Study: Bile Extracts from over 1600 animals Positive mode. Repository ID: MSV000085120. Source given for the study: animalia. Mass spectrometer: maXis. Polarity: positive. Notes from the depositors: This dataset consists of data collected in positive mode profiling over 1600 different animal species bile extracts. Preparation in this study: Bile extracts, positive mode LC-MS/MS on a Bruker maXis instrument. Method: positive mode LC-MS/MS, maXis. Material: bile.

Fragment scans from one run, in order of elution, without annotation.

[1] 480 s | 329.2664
* 102.0908 [3%]
* 104.0533 [4%]
* 121.1040 [4%]
* 125.0013 [8%]
* 184.0734 [73%]
* 185.0712 [6%]
* 185.0987 [3%]
* 219.1026 [32%]
* 220.1109 [24%]
* 221.0550 [4%]
* 221.1169 [3%]
* 236.2085 [17%]
* 236.2409 [37%]
* 237.2161 [5%]
* 237.2391 [6%]
* 256.2614 [7%]
* 257.2302 [3%]
* 257.2663 [20%]
* 258.2549 [5%]
* 264.2735 [4%]
* 285.2581 [3%]
* 287.2610 [4%]
* 326.3457 [15%]
* 327.0616 [7%]
* 327.0856 [9%]
* 327.2205 [4%]
* 327.3008 [16%]
* 327.3400 [100%]

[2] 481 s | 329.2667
* 125.0013 [13%]
* 135.0127 [6%]
* 149.0233 [8%]
* 150.1422 [6%]
* 158.1875 [7%]
* 170.0747 [6%]
* 176.1195 [6%]
* 184.0372 [11%]
* 184.0727 [100%]
* 185.0823 [10%]
* 217.0924 [5%]
* 219.0437 [12%]
* 219.1030 [76%]
* 220.1112 [35%]
* 221.1173 [12%]
* 229.0782 [6%]
* 232.9696 [7%]
* 233.0232 [7%]
* 236.2335 [74%]
* 237.2382 [13%]
* 251.0462 [7%]
* 256.2690 [11%]
* 257.2542 [27%]
* 265.2739 [6%]
* 326.3322 [11%]
* 327.0781 [18%]
* 327.2666 [8%]
* 327.3427 [80%]

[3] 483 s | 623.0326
* 125.9879 [3%]
* 269.9297 [4%]
* 287.9400 [4%]
* 288.9334 [3%]
* 289.9420 [7%]
* 290.9259 [4%]
* 329.9577 [7%]
* 331.9544 [12%]
* 349.9675 [4%]
* 351.9580 [12%]
* 352.9438 [6%]
* 353.9467 [4%]
* 373.9596 [4%]
* 391.9705 [6%]
* 393.9220 [5%]
* 393.9716 [24%]
* 395.9708 [6%]
* 413.9751 [16%]
* 415.9742 [13%]
* 455.9876 [24%]
* 457.9841 [10%]
* 475.9965 [16%]
* 477.9880 [34%]
* 478.9749 [6%]
* 540.0073 [100%]
* 541.0096 [12%]
* 558.0181 [32%]
* 623.0324 [81%]

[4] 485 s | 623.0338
* 125.9945 [5%]
* 168.0044 [4%]
* 204.9748 [5%]
* 269.9315 [6%]
* 274.9314 [4%]
* 289.9398 [10%]
* 290.9258 [6%]
* 331.9510 [13%]
* 333.9521 [6%]
* 349.9588 [5%]
* 351.9615 [12%]
* 352.9437 [7%]
* 353.9584 [4%]
* 373.9630 [5%]
* 393.9720 [21%]
* 395.9646 [4%]
* 413.9739 [22%]
* 415.9746 [14%]
* 455.9864 [19%]
* 457.9894 [6%]
* 475.9961 [20%]
* 477.9902 [39%]
* 478.9878 [7%]
* 540.0071 [100%]
* 541.0054 [11%]
* 558.0159 [25%]
* 559.0162 [7%]
* 623.0338 [75%]

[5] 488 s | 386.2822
* 105.0743 [10%]
* 134.0948 [25%]
* 147.1170 [8%]
* 184.0638 [10%]
* 184.0789 [12%]
* 192.0420 [4%]
* 314.1904 [8%]
* 315.2024 [6%]
* 328.0848 [6%]
* 330.2294 [6%]
* 386.2798 [100%]

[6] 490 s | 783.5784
* 184.0733 [19%]
* 189.0184 [3%]
* 301.1403 [9%]
* 393.2953 [100%]
* 394.2998 [25%]
* 395.3042 [2%]
* 413.2625 [60%]
* 414.2699 [16%]
* 415.2712 [4%]
* 421.2219 [3%]

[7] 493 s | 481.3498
* 159.1201 [2%]
* 216.8790 [2%]
* 227.2062 [2%]
* 232.1161 [3%]
* 241.1171 [2%]
* 268.0274 [2%]
* 273.1566 [2%]
* 311.0451 [2%]
* 311.2760 [2%]
* 398.3911 [3%]
* 478.3694 [2%]
* 479.2967 [3%]
* 479.3490 [2%]
* 481.3528 [100%]

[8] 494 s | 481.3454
* 105.0719 [3%]
* 219.0480 [3%]
* 233.2213 [3%]
* 234.1767 [3%]
* 278.1812 [3%]
* 413.2662 [3%]
* 448.4732 [3%]
* 479.3039 [5%]
* 479.3464 [4%]
* 479.4026 [4%]
* 481.3493 [100%]

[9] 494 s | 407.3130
* 108.0870 [4%]
* 109.0938 [4%]
* 124.9986 [9%]
* 135.0047 [8%]
* 173.0857 [5%]
* 184.0747 [100%]
* 185.0782 [11%]
* 213.1718 [5%]
* 264.2227 [5%]
* 264.2667 [36%]
* 265.2222 [7%]
* 265.2680 [8%]
* 266.2734 [6%]
* 295.1800 [5%]
* 364.3594 [6%]
* 407.3134 [30%]

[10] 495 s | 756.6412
* 104.1100 [7%]
* 146.9791 [4%]
* 184.0735 [100%]
* 198.1167 [4%]
* 226.9430 [6%]
* 239.0621 [4%]
* 261.1087 [5%]
* 284.9797 [4%]
* 303.1534 [6%]
* 321.1549 [7%]
* 359.2888 [4%]
* 360.3262 [8%]
* 362.1235 [5%]
* 364.3512 [5%]
* 386.3375 [6%]
* 393.2941 [47%]
* 394.3151 [13%]
* 407.2903 [7%]
* 419.2112 [5%]
* 419.3217 [6%]
* 421.2354 [12%]
* 421.3106 [6%]
* 514.4550 [6%]
* 560.2687 [11%]
* 638.4177 [6%]
* 638.4660 [7%]
* 697.5176 [9%]
* 717.3467 [5%]

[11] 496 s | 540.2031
* 104.0937 [3%]
* 135.0055 [4%]
* 148.0051 [12%]
* 200.9519 [11%]
* 256.2624 [7%]
* 269.1032 [5%]
* 270.0945 [6%]
* 271.2530 [5%]
* 283.2537 [4%]
* 362.3078 [4%]
* 395.2477 [7%]
* 396.1578 [3%]
* 414.2607 [4%]
* 437.1660 [8%]
* 438.1317 [3%]
* 444.1303 [4%]
* 464.3333 [3%]
* 484.2513 [3%]
* 493.3835 [3%]
* 502.2502 [3%]
* 538.3978 [3%]
* 540.2049 [100%]

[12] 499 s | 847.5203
* 184.0729 [100%]
* 185.0765 [16%]
* 200.9504 [8%]
* 226.0914 [4%]
* 270.0808 [28%]
* 271.0821 [5%]
* 272.0756 [6%]
* 298.0757 [11%]
* 302.0996 [11%]
* 330.0977 [48%]
* 331.0370 [5%]
* 331.0786 [6%]
* 331.1099 [8%]
* 332.0963 [7%]
* 342.3119 [4%]
* 353.0726 [4%]
* 368.0673 [4%]
* 368.8754 [4%]
* 423.0320 [7%]
* 423.1069 [19%]
* 436.8740 [7%]
* 489.2877 [4%]
* 514.4549 [4%]
* 754.1031 [4%]
* 754.4613 [22%]
* 755.4646 [20%]
* 784.4608 [4%]

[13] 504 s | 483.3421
* 115.0287 [5%]
* 134.1048 [5%]
* 159.1275 [5%]
* 161.1354 [6%]
* 176.0389 [9%]
* 184.8921 [18%]
* 199.0781 [5%]
* 387.1580 [6%]
* 423.3221 [100%]
* 424.3218 [20%]
* 425.3251 [8%]
* 481.3474 [11%]

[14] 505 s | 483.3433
* 95.0889 [8%]
* 121.1035 [4%]
* 149.1322 [6%]
* 161.1320 [3%]
* 163.1575 [3%]
* 169.8969 [3%]
* 184.8829 [5%]
* 219.1204 [3%]
* 222.1958 [3%]
* 224.0941 [4%]
* 242.8377 [4%]
* 256.3003 [3%]
* 423.3202 [100%]
* 424.3282 [25%]
* 481.3446 [5%]

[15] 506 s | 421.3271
* 146.9798 [12%]
* 162.1138 [6%]
* 184.0770 [8%]
* 221.0523 [8%]
* 321.1450 [16%]
* 421.3244 [100%]

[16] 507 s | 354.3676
* 149.1335 [1%]
* 158.1583 [2%]
* 172.1718 [2%]
* 195.1732 [1%]
* 200.2040 [1%]
* 214.1891 [1%]
* 270.2764 [3%]
* 271.2845 [2%]
* 284.2909 [36%]
* 285.3027 [7%]
* 312.3288 [1%]
* 352.2966 [1%]
* 354.3696 [100%]

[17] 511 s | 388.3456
* 105.0712 [63%]
* 161.0872 [60%]
* 184.0455 [51%]
* 184.8869 [100%]
* 184.9890 [62%]
* 193.1324 [53%]
* 229.0825 [58%]
* 235.1060 [81%]
* 349.0429 [50%]
* 372.2612 [62%]

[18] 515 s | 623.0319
* 125.9924 [6%]
* 204.9667 [5%]
* 247.9285 [6%]
* 269.9369 [6%]
* 274.9369 [5%]
* 287.9590 [5%]
* 288.9304 [6%]
* 289.9482 [8%]
* 291.9370 [6%]
* 292.9319 [5%]
* 329.9495 [5%]
* 331.9576 [14%]
* 351.9598 [9%]
* 353.9530 [6%]
* 373.9719 [7%]
* 393.9705 [24%]
* 413.9802 [15%]
* 415.9684 [13%]
* 455.9923 [16%]
* 457.9909 [9%]
* 475.9891 [29%]
* 477.9841 [47%]
* 478.9838 [8%]
* 540.0067 [90%]
* 541.0067 [11%]
* 558.0162 [35%]
* 559.0150 [6%]
* 623.0295 [100%]

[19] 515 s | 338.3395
* 97.1032 [34%]
* 100.0761 [42%]
* 114.1259 [33%]
* 121.1017 [41%]
* 130.1250 [48%]
* 137.1376 [35%]
* 156.1400 [35%]
* 184.0705 [55%]
* 212.9964 [33%]
* 236.1983 [45%]
* 236.2311 [100%]
* 256.2612 [92%]
* 257.2610 [37%]
* 296.3372 [47%]

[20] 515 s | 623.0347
* 158.9644 [5%]
* 204.9758 [5%]
* 247.9337 [5%]
* 267.9461 [4%]
* 274.9366 [4%]
* 289.9330 [5%]
* 290.9294 [4%]
* 309.9534 [5%]
* 329.9651 [5%]
* 331.9530 [9%]
* 351.9503 [7%]
* 352.9492 [5%]
* 353.9533 [5%]
* 373.9575 [4%]
* 393.9707 [17%]
* 411.9802 [5%]
* 413.9726 [14%]
* 415.9693 [11%]
* 455.9833 [18%]
* 475.9894 [23%]
* 477.9128 [5%]
* 477.9886 [37%]
* 478.9701 [6%]
* 540.0060 [100%]
* 541.0138 [14%]
* 558.0066 [23%]
* 559.0132 [5%]
* 623.0311 [83%]

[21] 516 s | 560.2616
* 122.0617 [6%]
* 145.1066 [6%]
* 176.0582 [6%]
* 184.8860 [9%]
* 243.8531 [6%]
* 252.8783 [6%]
* 296.8949 [7%]
* 339.0594 [6%]
* 359.1266 [8%]
* 503.3200 [5%]
* 560.2635 [100%]

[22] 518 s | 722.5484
* 146.9849 [8%]
* 158.9662 [10%]
* 167.0621 [5%]
* 174.9436 [6%]
* 184.0749 [65%]
* 184.8932 [8%]
* 200.9549 [8%]
* 313.2443 [6%]
* 327.2786 [5%]
* 352.8159 [5%]
* 359.1514 [5%]
* 378.9019 [5%]
* 380.8267 [5%]
* 415.0687 [5%]
* 525.3120 [5%]
* 669.4221 [5%]
* 719.4811 [5%]
* 719.5378 [9%]
* 720.5591 [6%]
* 722.5482 [100%]

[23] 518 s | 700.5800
* 109.1032 [3%]
* 146.9831 [5%]
* 147.9944 [4%]
* 158.9572 [10%]
* 184.0757 [43%]
* 200.9498 [10%]
* 226.8750 [7%]
* 226.9485 [16%]
* 252.2697 [5%]
* 252.8817 [4%]
* 264.2690 [100%]
* 265.2426 [8%]
* 265.2779 [10%]
* 282.2810 [10%]
* 294.9480 [4%]
* 337.1051 [3%]
* 350.9432 [3%]
* 465.2282 [3%]
* 475.4840 [3%]
* 490.5045 [4%]
* 514.4516 [11%]
* 515.4595 [9%]
* 516.4990 [4%]
* 560.2634 [3%]
* 638.4532 [11%]
* 640.3972 [3%]
* 697.5203 [9%]
* 698.5203 [5%]

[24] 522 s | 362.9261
* 121.1058 [6%]
* 158.9656 [17%]
* 183.1204 [5%]
* 226.9599 [8%]
* 284.2930 [100%]
* 345.2327 [5%]

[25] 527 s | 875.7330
* 184.0725 [2%]
* 184.8965 [3%]
* 200.9520 [6%]
* 226.9278 [3%]
* 226.9505 [7%]
* 296.8806 [2%]
* 310.8467 [3%]
* 347.8133 [3%]
* 362.8946 [3%]
* 378.9173 [3%]
* 417.3918 [2%]
* 447.3461 [3%]
* 449.2054 [4%]
* 449.2873 [10%]
* 449.3570 [100%]
* 450.3607 [27%]
* 451.3304 [4%]
* 451.3735 [7%]
* 485.2975 [3%]
* 485.3698 [2%]
* 519.7568 [2%]

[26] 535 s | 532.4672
* 135.0041 [8%]
* 139.0782 [4%]
* 158.9634 [26%]
* 200.9528 [7%]
* 214.1261 [3%]
* 226.9489 [11%]
* 242.8336 [3%]
* 258.9063 [4%]
* 271.0797 [3%]
* 284.8045 [5%]
* 507.8128 [3%]
* 532.4648 [100%]

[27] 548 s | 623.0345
* 158.9651 [7%]
* 204.9792 [7%]
* 216.9222 [13%]
* 226.9527 [22%]
* 270.9811 [6%]
* 289.9126 [7%]
* 289.9515 [6%]
* 331.9531 [11%]
* 333.9512 [8%]
* 349.9572 [5%]
* 351.9601 [17%]
* 352.9450 [7%]
* 353.9573 [11%]
* 373.9592 [7%]
* 393.9573 [17%]
* 413.9687 [14%]
* 415.9691 [11%]
* 455.9888 [23%]
* 457.9781 [5%]
* 475.9852 [12%]
* 477.9795 [30%]
* 478.9614 [7%]
* 539.9102 [5%]
* 540.0055 [100%]
* 541.0076 [11%]
* 558.0139 [31%]
* 559.0294 [5%]
* 623.0283 [68%]

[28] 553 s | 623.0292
* 226.9486 [8%]
* 245.9376 [6%]
* 247.9301 [7%]
* 269.9412 [10%]
* 287.9434 [14%]
* 289.9419 [14%]
* 290.9280 [7%]
* 311.9553 [7%]
* 329.9614 [13%]
* 331.9158 [6%]
* 331.9538 [14%]
* 333.9387 [8%]
* 351.9597 [15%]
* 352.9380 [7%]
* 393.9632 [18%]
* 395.9729 [7%]
* 413.9700 [16%]
* 415.9680 [10%]
* 455.9726 [21%]
* 475.9934 [27%]
* 477.9855 [36%]
* 539.8796 [10%]
* 540.0069 [100%]
* 540.9980 [10%]
* 557.9360 [9%]
* 558.0151 [32%]
* 559.0145 [6%]
* 623.0267 [86%]

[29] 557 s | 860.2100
* 200.9516 [3%]
* 216.9284 [3%]
* 226.9527 [12%]
* 310.9230 [2%]
* 336.9330 [3%]
* 352.8826 [3%]
* 354.8944 [3%]
* 362.9172 [5%]
* 384.8590 [2%]
* 420.8798 [3%]
* 430.9145 [3%]
* 451.3652 [2%]
* 488.8704 [3%]
* 528.7530 [2%]
* 592.8072 [2%]
* 721.0352 [2%]
* 761.7856 [2%]
* 855.0662 [2%]
* 856.1005 [13%]
* 856.2143 [58%]
* 856.9116 [2%]
* 856.9603 [3%]
* 856.9980 [4%]
* 857.0690 [7%]
* 857.2095 [100%]
* 857.5803 [3%]
* 858.2095 [81%]
* 860.2070 [28%]

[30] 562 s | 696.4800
* 158.9702 [4%]
* 162.0491 [6%]
* 200.9522 [5%]
* 216.9266 [9%]
* 226.9528 [20%]
* 249.9963 [3%]
* 294.9370 [3%]
* 409.2248 [3%]
* 457.2690 [3%]
* 474.4530 [3%]
* 560.2634 [4%]
* 560.3161 [3%]
* 560.4988 [100%]
* 561.3852 [2%]
* 561.5032 [42%]
* 562.4528 [5%]
* 562.5021 [6%]
* 569.3733 [4%]
* 571.3839 [3%]
* 659.4957 [3%]
* 681.3977 [3%]
* 693.5284 [3%]
* 694.4269 [4%]

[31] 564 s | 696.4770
* 148.9374 [3%]
* 158.9656 [17%]
* 159.0115 [3%]
* 176.0596 [3%]
* 190.9214 [3%]
* 200.9526 [7%]
* 216.9193 [6%]
* 217.9025 [3%]
* 218.9153 [3%]
* 226.9484 [21%]
* 261.2331 [3%]
* 294.9467 [4%]
* 310.8355 [3%]
* 326.8999 [4%]
* 495.9702 [3%]
* 560.2660 [4%]
* 560.3780 [3%]
* 560.4987 [100%]
* 561.4366 [6%]
* 561.5019 [31%]
* 562.5046 [9%]
* 694.4841 [4%]

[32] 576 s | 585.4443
* 216.9222 [10%]
* 218.1907 [6%]
* 226.9487 [12%]
* 243.9419 [4%]
* 244.9847 [7%]
* 247.0189 [5%]
* 451.2832 [7%]
* 529.3994 [9%]
* 585.4503 [100%]

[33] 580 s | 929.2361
* 135.0011 [12%]
* 158.9726 [8%]
* 200.9563 [5%]
* 216.9244 [8%]
* 218.9138 [6%]
* 225.0471 [4%]
* 226.9504 [32%]
* 260.9350 [4%]
* 270.9788 [4%]
* 294.9367 [6%]
* 299.0605 [10%]
* 300.0728 [5%]
* 336.9284 [6%]
* 352.8785 [7%]
* 354.8823 [4%]
* 355.0735 [6%]
* 356.0757 [7%]
* 357.0565 [5%]
* 358.0659 [4%]
* 359.0294 [8%]
* 360.0397 [4%]
* 361.0183 [7%]
* 362.9219 [4%]
* 420.8869 [4%]
* 422.8845 [4%]
* 456.8338 [4%]
* 504.0901 [5%]
* 929.2278 [100%]

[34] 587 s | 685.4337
* 685.4333 [100%]

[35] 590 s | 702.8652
* 158.9659 [30%]
* 159.0076 [3%]
* 161.0262 [3%]
* 162.0486 [4%]
* 184.0762 [3%]
* 198.0228 [3%]
* 226.9506 [100%]
* 227.9418 [4%]
* 228.9610 [3%]
* 294.9377 [11%]
* 306.0407 [3%]
* 318.2869 [3%]
* 349.2857 [3%]
* 362.9244 [7%]
* 430.9077 [4%]
* 700.5131 [3%]

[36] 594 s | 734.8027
* 106.0677 [5%]
* 134.9888 [6%]
* 135.0128 [9%]
* 158.9671 [20%]
* 200.9450 [11%]
* 216.9312 [10%]
* 218.8969 [6%]
* 226.9101 [7%]
* 226.9514 [100%]
* 227.9601 [8%]
* 256.9072 [6%]
* 270.9812 [20%]
* 294.9409 [7%]
* 324.9064 [13%]
* 362.9168 [9%]
* 392.8801 [8%]
* 436.8106 [6%]
* 691.4933 [12%]

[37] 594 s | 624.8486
* 158.9680 [8%]
* 168.0063 [3%]
* 216.9191 [14%]
* 217.9347 [2%]
* 218.9224 [5%]
* 226.9483 [19%]
* 290.9195 [4%]
* 331.9526 [5%]
* 351.9676 [3%]
* 393.9723 [5%]
* 413.9791 [3%]
* 415.9634 [2%]
* 455.9509 [2%]
* 455.9935 [5%]
* 457.9792 [3%]
* 475.9759 [2%]
* 476.0024 [3%]
* 477.9214 [2%]
* 477.9980 [5%]
* 478.9792 [3%]
* 540.0020 [15%]
* 540.9992 [3%]
* 558.0032 [4%]
* 621.9089 [6%]
* 621.9447 [11%]
* 622.0272 [100%]
* 623.0334 [15%]

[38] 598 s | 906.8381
* 158.9633 [19%]
* 190.9260 [3%]
* 216.9191 [5%]
* 226.9526 [100%]
* 227.9582 [7%]
* 243.9447 [6%]
* 268.9461 [3%]
* 294.9431 [11%]
* 335.0152 [4%]
* 336.9361 [5%]
* 362.8173 [4%]
* 362.8546 [5%]
* 362.9295 [32%]
* 423.2417 [4%]
* 430.8652 [8%]
* 430.9085 [20%]
* 442.3189 [4%]
* 498.8894 [8%]
* 601.4163 [6%]
* 776.6125 [4%]
* 841.6436 [4%]

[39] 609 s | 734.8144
* 135.0035 [9%]
* 158.9635 [53%]
* 159.9712 [5%]
* 175.0271 [6%]
* 200.9497 [17%]
* 226.9148 [16%]
* 226.9518 [100%]
* 256.9011 [5%]
* 270.9692 [13%]
* 292.9239 [6%]
* 292.9758 [5%]
* 312.0373 [7%]
* 362.8738 [6%]
* 362.9336 [12%]
* 367.2126 [5%]
* 392.8925 [6%]
* 673.4916 [5%]

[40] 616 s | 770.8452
* 158.9617 [15%]
* 162.0470 [2%]
* 226.9498 [100%]
* 227.9379 [5%]
* 260.9466 [2%]
* 294.9442 [11%]
* 362.8797 [2%]
* 362.9241 [10%]
* 363.9471 [2%]
* 430.8633 [3%]
* 430.9071 [6%]
* 505.0515 [2%]
* 576.1168 [2%]
* 644.5109 [3%]

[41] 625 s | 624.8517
* 148.9358 [5%]
* 158.9343 [4%]
* 158.9653 [15%]
* 159.9679 [5%]
* 200.9500 [6%]
* 216.9260 [29%]
* 218.9197 [11%]
* 226.9492 [35%]
* 227.9512 [4%]
* 243.9951 [4%]
* 270.9765 [4%]
* 294.9429 [4%]
* 310.0171 [4%]
* 310.9435 [5%]
* 340.3404 [6%]
* 351.9793 [4%]
* 393.9801 [7%]
* 413.9691 [5%]
* 419.1245 [4%]
* 455.9890 [7%]
* 476.0052 [9%]
* 477.9815 [12%]
* 540.0076 [20%]
* 558.0005 [8%]
* 560.2672 [4%]
* 621.9236 [11%]
* 622.0283 [100%]
* 623.0291 [20%]

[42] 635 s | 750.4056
* 135.0060 [14%]
* 176.0673 [5%]
* 192.9238 [5%]
* 200.9519 [5%]
* 216.9275 [7%]
* 218.9259 [7%]
* 226.9519 [36%]
* 227.9485 [9%]
* 243.9322 [7%]
* 270.9569 [8%]
* 270.9842 [11%]
* 279.1024 [5%]
* 299.0939 [6%]
* 316.0072 [6%]
* 343.9435 [6%]
* 352.8861 [5%]
* 352.9158 [7%]
* 472.8031 [5%]
* 513.0108 [5%]
* 678.5892 [5%]
* 709.2715 [19%]
* 709.3812 [100%]
* 710.2584 [5%]
* 710.3840 [43%]
* 711.2709 [10%]
* 711.3879 [45%]
* 712.3626 [18%]
* 748.5768 [8%]

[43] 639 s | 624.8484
* 158.9627 [14%]
* 200.9532 [8%]
* 204.9758 [5%]
* 216.9228 [18%]
* 218.9173 [7%]
* 226.9563 [32%]
* 227.0967 [3%]
* 227.9697 [3%]
* 286.9757 [4%]
* 294.9358 [4%]
* 307.9418 [4%]
* 331.9521 [9%]
* 351.9488 [6%]
* 352.8900 [5%]
* 393.9742 [12%]
* 415.9838 [5%]
* 455.9984 [5%]
* 475.9930 [11%]
* 477.0131 [5%]
* 477.9942 [16%]
* 539.9258 [5%]
* 540.0081 [19%]
* 541.0303 [7%]
* 558.0048 [7%]
* 621.9192 [7%]
* 622.0338 [100%]
* 622.9513 [5%]
* 623.0325 [32%]

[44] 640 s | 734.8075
* 158.9653 [23%]
* 159.9725 [7%]
* 174.9470 [5%]
* 188.0647 [5%]
* 199.9886 [7%]
* 200.9523 [18%]
* 216.9190 [7%]
* 226.9509 [100%]
* 227.8918 [5%]
* 227.9561 [10%]
* 228.8813 [6%]
* 228.9541 [6%]
* 256.9576 [6%]
* 258.9104 [8%]
* 260.9468 [6%]
* 269.9914 [5%]
* 270.9752 [7%]
* 498.3751 [5%]
* 668.5883 [9%]
* 669.6022 [10%]
* 691.5281 [7%]

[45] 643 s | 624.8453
* 103.0109 [3%]
* 125.9930 [3%]
* 134.9987 [5%]
* 158.9628 [4%]
* 200.9572 [5%]
* 204.0384 [3%]
* 216.9250 [15%]
* 216.9758 [3%]
* 217.0712 [3%]
* 218.9201 [7%]
* 226.9471 [22%]
* 274.9340 [4%]
* 291.9450 [3%]
* 312.2963 [3%]
* 331.9502 [7%]
* 393.9816 [7%]
* 415.9769 [4%]
* 455.9654 [5%]
* 476.0052 [3%]
* 476.9856 [3%]
* 477.9890 [11%]
* 539.9294 [4%]
* 540.0075 [20%]
* 541.0126 [4%]
* 557.9813 [3%]
* 558.0193 [9%]
* 622.0272 [100%]
* 623.0247 [23%]

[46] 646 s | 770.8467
* 158.9641 [21%]
* 162.0466 [5%]
* 226.9498 [100%]
* 294.9335 [10%]
* 362.9254 [15%]
* 364.9264 [2%]
* 430.9085 [8%]

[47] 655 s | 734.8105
* 135.0046 [13%]
* 135.0218 [7%]
* 158.9666 [32%]
* 176.0658 [4%]
* 226.9494 [100%]
* 227.9601 [4%]
* 229.9658 [5%]
* 243.9346 [8%]
* 247.0135 [5%]
* 256.9691 [6%]
* 257.9549 [4%]
* 270.9749 [9%]
* 294.9480 [7%]
* 299.0912 [5%]
* 311.2998 [4%]
* 324.8994 [5%]
* 342.9228 [4%]
* 362.9253 [12%]
* 367.2098 [4%]
* 392.8662 [5%]
* 397.0204 [5%]
* 464.9622 [5%]
* 484.9982 [4%]
* 732.5556 [4%]

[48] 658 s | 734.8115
* 134.9923 [5%]
* 149.0488 [5%]
* 158.9655 [37%]
* 190.9685 [5%]
* 200.9258 [6%]
* 226.8866 [8%]
* 226.9105 [11%]
* 226.9516 [100%]
* 270.9822 [11%]
* 294.9553 [9%]
* 326.9800 [5%]
* 362.9241 [5%]
* 392.8750 [5%]
* 397.0089 [5%]
* 430.9293 [5%]
* 732.5481 [7%]

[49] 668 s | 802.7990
* 134.0253 [6%]
* 135.0033 [17%]
* 158.9404 [6%]
* 158.9648 [17%]
* 172.9792 [8%]
* 226.9503 [100%]
* 227.9616 [9%]
* 256.9671 [7%]
* 269.0671 [6%]
* 270.9661 [11%]
* 292.9657 [7%]
* 294.9298 [9%]
* 324.9593 [10%]
* 327.2256 [6%]
* 362.9312 [8%]
* 430.9105 [5%]
* 461.1887 [6%]

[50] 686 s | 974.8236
* 226.9469 [100%]
* 227.9374 [4%]
* 230.9757 [4%]
* 294.9412 [18%]
* 336.9350 [4%]
* 362.8569 [4%]
* 362.9203 [41%]
* 382.9680 [5%]
* 430.9103 [42%]
* 431.9369 [6%]
* 464.8971 [4%]
* 498.8763 [14%]
* 498.9088 [15%]
* 501.9731 [4%]
* 523.9525 [4%]
* 566.8680 [7%]
* 568.8455 [4%]
* 634.8518 [6%]
* 670.2601 [4%]
* 778.9672 [5%]

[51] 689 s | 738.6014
* 115.9589 [5%]
* 158.9684 [10%]
* 159.9655 [6%]
* 216.9200 [6%]
* 226.9535 [31%]
* 260.9660 [7%]
* 271.9670 [5%]
* 430.9202 [7%]
* 670.4848 [6%]
* 670.6102 [100%]
* 671.5123 [10%]
* 671.6129 [32%]
* 672.5764 [14%]
* 672.6108 [13%]
* 674.6101 [5%]
* 701.5448 [5%]
